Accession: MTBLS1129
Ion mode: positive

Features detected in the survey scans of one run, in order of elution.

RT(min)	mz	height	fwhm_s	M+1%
2.54	472.791	4.4e3	2	56
2.54	307.645	4.2e3	2	-
2.54	360.189	4.1e3	2	46
2.55	460.925	1.3e4	2	69
2.55	130.158	1.2e4	2	-
2.55	560.255	7.3e3	2	-
2.55	820.904	6.1e3	2	80
2.55	588.772	4.7e3	3	-
2.55	473.574	3.9e3	2	66
2.55	690.881	3.8e3	2	72
2.55	560.921	3.3e3	2	-
2.55	589.027	3.3e3	2	-
2.56	344.227	1.5e4	2	15
2.56	471.219	7.7e3	2	-
2.56	365.157	3.8e3	2	-
2.56	327.201	2.3e4	2	13
2.56	333.801	4.7e3	2	-
2.57	239.966	5.7e3	15	-
2.57	427.703	5.4e3	2	47
2.57	500.194	3.8e3	2	-
2.57	519.248	1.7e4	2	52
2.57	566.733	1.1e4	2	51
2.57	359.150	6.0e3	2	54
2.57	570.260	5.0e3	2	-
2.57	381.674	4.6e3	2	-
2.58	463.907	6.0e3	2	77
2.58	558.747	4.0e3	2	63
2.58	491.750	1.7e4	2	46
2.58	372.218	6.7e3	3	49
2.58	358.198	6.2e3	2	-
2.58	340.820	4.8e3	2	49
2.58	526.045	3.9e3	2	69
2.58	236.073	3.4e3	21	-
2.59	257.979	4.6e3	10	-
2.59	246.170	1.2e4	2	-
2.59	602.248	1.0e4	2	58
2.59	459.988	9.4e3	2	48
2.59	460.240	8.0e3	2	-
2.59	386.731	6.7e3	2	40
2.59	414.487	5.7e3	2	-
2.59	612.981	5.2e3	2	87
2.59	471.595	4.9e3	2	84
2.59	396.511	4.1e3	2	-
2.59	443.255	3.7e3	2	68
2.60	461.265	1.3e4	2	42
2.60	602.253	9.1e3	2	66
2.60	660.774	2.3e4	2	-
2.60	456.233	2.0e4	2	39
2.60	770.568	1.5e4	2	115
2.60	578.302	1.0e4	3	-
2.60	578.430	9.2e3	3	-
2.60	660.486	8.3e3	2	-
2.60	792.240	6.6e3	2	-
2.60	770.402	5.6e3	2	61
2.60	679.501	4.4e3	2	-
2.60	578.052	3.8e3	2	-
2.60	925.077	3.8e3	2	-
2.60	840.737	3.5e3	2	52
2.60	776.886	3.4e3	2	95
2.60	301.628	3.3e3	2	-
2.60	475.208	3.3e3	2	-
2.61	621.573	2.3e4	2	-
2.61	709.652	2.3e4	2	-
2.61	621.195	2.1e4	2	60
2.61	660.915	2.0e4	2	-
2.61	770.736	2.0e4	2	-
2.61	993.501	1.7e4	2	-
2.61	827.754	1.6e4	2	75
2.61	660.629	1.6e4	3	-
2.61	661.059	1.6e4	2	-
2.61	993.703	1.4e4	2	-
2.61	834.412	1.3e4	2	-
2.61	993.903	1.2e4	2	-
2.61	771.067	1.2e4	2	-
2.61	993.301	1.1e4	2	35
2.61	679.214	1.1e4	2	-
2.61	679.068	1.1e4	2	-
2.61	715.355	9.9e3	2	-
2.61	834.747	9.1e3	2	-
2.61	671.782	8.9e3	3	74
2.61	834.246	8.9e3	2	139
2.61	661.204	8.6e3	2	-
2.61	679.354	8.5e3	2	-
2.61	678.926	8.4e3	2	-
2.61	715.498	8.3e3	2	-
2.61	749.393	8.3e3	3	-
2.61	715.644	7.9e3	2	-
2.61	621.071	7.5e3	2	24
2.61	792.078	7.4e3	2	75
2.61	715.214	7.3e3	2	-
2.61	578.556	7.1e3	2	-
2.61	621.818	7.0e3	2	-
2.61	791.911	6.8e3	2	104
2.61	994.104	6.6e3	2	-
2.61	670.924	5.2e3	3	-
2.61	924.680	5.1e3	2	-
2.61	924.881	5.0e3	2	-
2.61	661.343	4.7e3	3	-
2.61	449.747	4.4e3	2	-
2.61	924.472	4.4e3	2	-
2.61	594.436	4.3e3	2	-
2.61	671.211	4.3e3	2	-
2.61	694.928	4.1e3	2	-
2.61	562.176	3.9e3	2	-
2.61	670.776	3.8e3	2	-
2.61	305.156	3.8e3	2	-
2.61	621.949	3.6e3	3	-
2.61	777.056	3.5e3	2	-
2.61	594.563	3.3e3	2	-
2.61	679.643	3.2e3	2	-
2.61	516.301	3.1e3	3	-
2.61	710.509	2.1e4	2	-
2.61	642.479	9.4e3	2	-
2.61	642.624	7.8e3	2	-
2.61	573.754	7.4e3	3	-
2.61	578.174	7.3e3	1	60
2.61	642.337	7.1e3	2	-
2.61	460.838	7.0e3	2	-
2.61	621.828	6.6e3	2	-
2.61	749.223	6.6e3	2	108
2.61	443.191	5.4e3	2	54
2.61	671.061	5.3e3	2	-
2.61	642.767	5.3e3	3	-
2.61	749.729	4.7e3	2	-
2.61	782.574	4.1e3	3	-
2.61	774.404	4.0e3	3	-
2.61	562.294	3.7e3	2	-
2.61	782.404	3.4e3	2	115
2.61	642.196	3.3e3	2	-
2.61	749.055	3.2e3	2	-
2.61	710.789	3.2e3	2	-
2.61	695.069	3.2e3	2	-
2.62	399.522	5.8e3	2	73
2.62	663.797	4.3e3	2	-
2.62	562.420	4.0e3	3	-
2.62	395.490	3.7e3	2	64
2.62	406.677	3.3e3	2	-
2.62	336.396	3.3e3	3	40
2.62	416.541	1.0e4	2	65
2.62	671.774	8.7e3	3	75
2.62	609.276	8.5e3	2	64
2.62	397.889	8.1e3	2	98
2.62	312.658	3.7e3	2	-
2.62	616.315	3.2e3	3	77
2.63	608.313	8.5e3	3	64
2.63	442.589	6.9e3	2	-
2.63	476.276	5.4e3	2	49
2.63	574.700	4.5e3	2	-
2.63	417.203	3.5e3	2	-
2.63	177.138	3.2e3	5	-
2.63	575.341	1.8e4	2	57
2.63	637.787	7.9e3	2	64
2.63	586.331	7.5e3	3	59
2.63	574.491	6.8e3	2	-
2.63	500.600	4.4e3	2	83
2.63	597.321	4.0e3	2	73
2.63	419.168	3.6e3	2	59
2.64	483.939	2.3e4	2	78
2.64	363.206	2.0e4	2	39
2.64	363.456	1.8e4	2	-
2.64	246.170	1.1e4	3	-
2.64	736.387	6.4e3	2	82
2.64	744.372	4.6e3	2	82
2.64	755.366	4.5e3	2	88
2.64	758.873	3.9e3	3	-
2.64	477.253	3.7e3	2	50
2.64	747.377	3.6e3	2	69
2.64	733.844	3.4e3	2	-
2.64	683.246	3.4e3	2	-
2.65	725.399	2.1e4	3	93
2.65	350.110	1.8e4	2	31
2.65	661.264	4.8e3	2	37
2.65	369.082	4.4e3	2	36
2.65	390.605	3.8e3	2	-
2.65	562.947	3.6e3	2	54
2.65	390.803	3.4e3	3	-
2.65	458.254	4.2e3	3	58
2.65	762.399	3.1e3	3	-
2.66	371.226	1.3e4	2	16
2.66	538.944	4.7e3	2	86
2.66	236.999	4.0e3	15	-
2.66	599.284	3.9e3	2	58
2.66	495.094	3.3e3	2	55
2.67	388.253	2.4e4	2	18
2.67	519.764	1.4e4	2	61
2.67	593.907	8.2e3	2	-
2.67	594.107	7.7e3	2	-
2.67	594.312	5.5e3	5	-
2.67	593.709	5.4e3	2	-
2.67	362.242	4.6e3	2	-
2.67	742.129	3.5e3	2	51
2.67	495.260	3.2e3	3	-
2.67	359.494	5.1e3	2	54
2.67	509.236	3.7e3	2	55
2.68	699.355	2.0e4	2	-
2.68	667.091	1.8e4	2	-
2.68	699.103	1.3e4	2	108
2.68	666.844	1.2e4	2	109
2.68	699.855	8.3e3	2	-
2.68	667.597	6.5e3	2	-
2.68	353.653	5.5e3	2	46
2.68	353.903	4.4e3	1	-
2.68	676.583	3.5e3	2	-
2.68	708.839	3.4e3	2	65
2.68	888.787	3.4e3	2	118
2.68	706.293	5.3e3	2	75
2.68	544.758	3.4e3	2	-
2.69	272.186	2.1e4	3	14
2.69	471.201	1.2e4	3	77
2.69	469.009	8.2e3	2	-
2.69	468.759	7.1e3	2	65
2.69	573.264	5.2e3	2	-
2.69	377.145	4.9e3	2	-
2.69	474.255	4.6e3	2	41
2.69	624.676	4.0e3	2	96
2.69	605.308	3.4e3	2	61
2.69	617.361	2.2e4	2	26
2.69	537.613	1.4e4	2	82
2.69	672.350	1.1e4	2	67
2.69	418.204	7.8e3	2	-
2.69	215.125	7.6e3	3	-
2.69	426.935	6.4e3	2	45
2.69	409.723	5.9e3	2	45
2.69	568.914	5.8e3	2	96
2.69	833.892	5.8e3	2	97
2.69	413.458	5.8e3	2	73
2.69	413.707	5.6e3	2	43
2.69	628.839	5.6e3	2	61
2.69	427.192	5.4e3	3	28
2.69	550.940	5.3e3	2	96
2.69	578.316	5.2e3	1	60
2.69	328.160	5.1e3	2	-
2.69	486.268	3.4e3	2	71
2.69	825.906	3.3e3	2	84
2.69	563.590	3.2e3	2	95
2.69	728.891	3.2e3	2	-
2.70	147.091	1.1e4	4	13
2.70	335.616	6.5e3	2	-
2.70	427.187	5.1e3	3	30
2.70	446.236	5.0e3	3	49
2.70	419.249	4.3e3	2	-
2.70	462.574	3.7e3	2	73
2.70	373.843	1.2e4	2	57
2.70	560.260	6.8e3	2	56
2.70	552.274	4.8e3	2	-
2.70	787.125	4.1e3	2	128
2.70	630.298	3.7e3	2	-
2.70	575.302	3.3e3	2	111
2.70	542.789	3.2e3	2	-
2.70	450.503	3.1e3	3	-
2.71	777.632	2.2e4	2	146
2.71	758.970	1.7e4	2	-
2.71	759.171	1.5e4	2	-
2.71	758.772	1.3e4	2	19
2.71	759.369	9.5e3	3	-
2.71	948.459	8.0e3	2	58
2.71	948.211	6.6e3	2	101
2.71	787.371	6.0e3	3	60
2.71	758.577	5.5e3	2	-
2.71	330.203	4.5e3	2	-
2.71	766.561	3.9e3	2	-
2.71	630.101	3.9e3	2	-
2.71	766.759	3.4e3	3	-
2.71	759.570	4.9e3	3	-
2.71	437.867	4.7e3	2	73
2.71	504.585	4.2e3	3	77
2.71	218.974	3.8e3	39	-
2.71	549.747	3.6e3	2	-
2.71	793.377	3.3e3	3	-
2.72	465.922	9.6e3	2	80
2.72	698.373	7.0e3	2	83
2.72	486.753	4.5e3	3	-
2.72	478.903	3.8e3	2	-
2.72	749.374	3.7e3	2	-
2.72	583.699	3.6e3	3	-
2.72	583.498	3.3e3	2	-
2.73	573.305	1.3e4	2	63
2.73	516.307	9.4e3	2	54
2.73	511.758	5.6e3	2	-
2.73	511.507	4.7e3	2	62
2.73	578.803	3.8e3	2	-
2.73	583.897	3.2e3	2	-
2.73	622.798	2.3e4	2	63
2.73	491.932	9.6e3	2	83
2.74	394.875	2.2e4	2	59
2.74	591.808	8.8e3	2	61
2.74	428.187	6.3e3	3	53
2.74	524.606	4.8e3	2	102
2.74	407.523	4.8e3	2	-
2.74	737.390	3.8e3	2	64
2.74	585.267	3.2e3	2	69
2.74	478.488	1.2e4	2	-
2.74	413.883	1.2e4	1	54
2.74	478.238	1.2e4	2	17
2.74	670.843	7.1e3	2	76
2.74	637.312	5.2e3	2	92
2.74	620.323	4.4e3	2	-
2.74	494.928	4.3e3	2	81
2.74	702.854	4.1e3	2	-
2.74	478.991	3.4e3	2	-
2.75	447.564	2.3e4	2	68
2.75	371.134	1.1e4	2	38
2.75	400.583	8.3e3	2	60
2.75	460.213	5.4e3	2	70
2.75	456.685	4.1e3	2	-
2.75	488.684	4.0e3	3	-
2.75	365.867	1.5e4	2	57
2.75	538.783	1.0e4	2	39
2.75	538.529	8.8e3	2	90
2.75	415.253	8.6e3	3	-
2.75	431.230	4.5e3	3	-
2.76	300.199	1.5e4	3	36
2.76	548.294	1.1e4	2	49
2.76	384.874	5.9e3	2	55
2.76	524.199	5.7e3	2	-
2.76	349.802	4.7e3	2	49
2.76	566.831	3.5e3	2	-
2.76	576.801	3.5e3	2	59
2.76	431.027	3.3e3	2	-
2.76	600.386	1.3e4	3	18
2.76	343.540	1.2e4	2	49
2.76	418.555	9.0e3	2	64
2.76	360.236	6.3e3	3	-
2.76	514.805	4.8e3	2	63
2.76	627.328	4.7e3	2	65
2.76	126.995	3.5e3	4	-
2.77	343.130	1.2e4	2	-
2.77	525.865	7.9e3	2	-
2.77	526.065	6.5e3	2	-
2.77	526.272	6.0e3	2	-
2.77	657.080	5.0e3	2	-
2.77	657.332	4.1e3	2	-
2.77	456.483	3.6e3	2	-
2.78	277.802	1.3e4	2	49
2.78	356.686	8.7e3	2	-
2.78	680.361	8.5e3	2	29
2.78	536.797	6.4e3	2	41
2.78	511.296	5.4e3	2	57
2.78	593.328	5.0e3	2	-
2.78	425.715	4.7e3	2	47
2.78	536.536	3.7e3	2	61
2.78	408.212	3.4e3	3	61
2.78	582.282	3.2e3	2	-
2.78	416.200	1.9e4	2	46
2.78	248.223	1.5e4	2	15
2.78	793.441	1.4e4	2	34
2.78	544.627	1.1e4	2	85
2.78	663.889	6.8e3	3	-
2.78	456.231	4.2e3	3	-
2.78	397.433	3.5e3	1	-
2.78	492.649	3.1e3	2	-
2.78	816.436	3.1e3	2	64
2.79	442.927	1.8e4	3	-
2.79	441.785	5.3e3	2	56
2.79	455.575	4.4e3	2	65
2.79	596.649	3.9e3	4	-
2.79	446.261	3.9e3	2	-
2.79	375.224	3.1e3	2	-
2.79	239.969	6.4e3	6	-
2.79	706.392	6.0e3	2	-
2.79	372.677	5.3e3	2	40
2.79	245.135	3.7e3	2	-
2.80	664.388	5.5e3	2	21
2.80	882.569	4.0e3	2	47
2.80	347.176	1.2e4	2	48
2.80	520.262	8.6e3	3	47
2.80	609.818	4.7e3	2	-
2.80	512.276	3.7e3	2	59
2.80	555.363	3.5e3	2	-
2.80	406.884	3.2e3	3	-
2.81	462.255	1.9e4	2	-
2.81	530.756	9.7e3	2	75
2.81	443.600	9.1e3	2	-
2.81	250.605	4.9e3	2	-
2.81	447.597	4.4e3	2	72
2.81	611.306	4.3e3	2	-
2.81	422.731	3.4e3	2	-
2.82	371.157	1.2e4	2	34
2.82	406.677	1.2e4	2	36
2.82	703.360	1.0e4	2	33
2.82	774.395	9.6e3	2	-
2.82	429.729	9.1e3	2	-
2.82	398.700	4.8e3	3	-
2.82	771.419	4.2e3	3	-
2.82	438.254	4.1e3	2	64
2.82	387.704	3.5e3	2	-
2.82	433.982	2.1e4	2	48
2.82	434.231	1.9e4	2	-
2.82	429.481	8.2e3	3	52
2.82	469.258	7.7e3	2	46
2.82	443.470	6.9e3	2	-
2.82	590.954	6.6e3	2	95
2.82	772.414	6.4e3	3	25
2.82	443.720	6.0e3	2	-
2.82	405.688	4.6e3	2	-
2.82	273.095	4.2e3	3	-
2.82	434.736	4.2e3	2	-
2.82	866.950	4.2e3	2	100
2.82	586.288	3.5e3	2	-
2.83	521.783	7.9e3	2	-
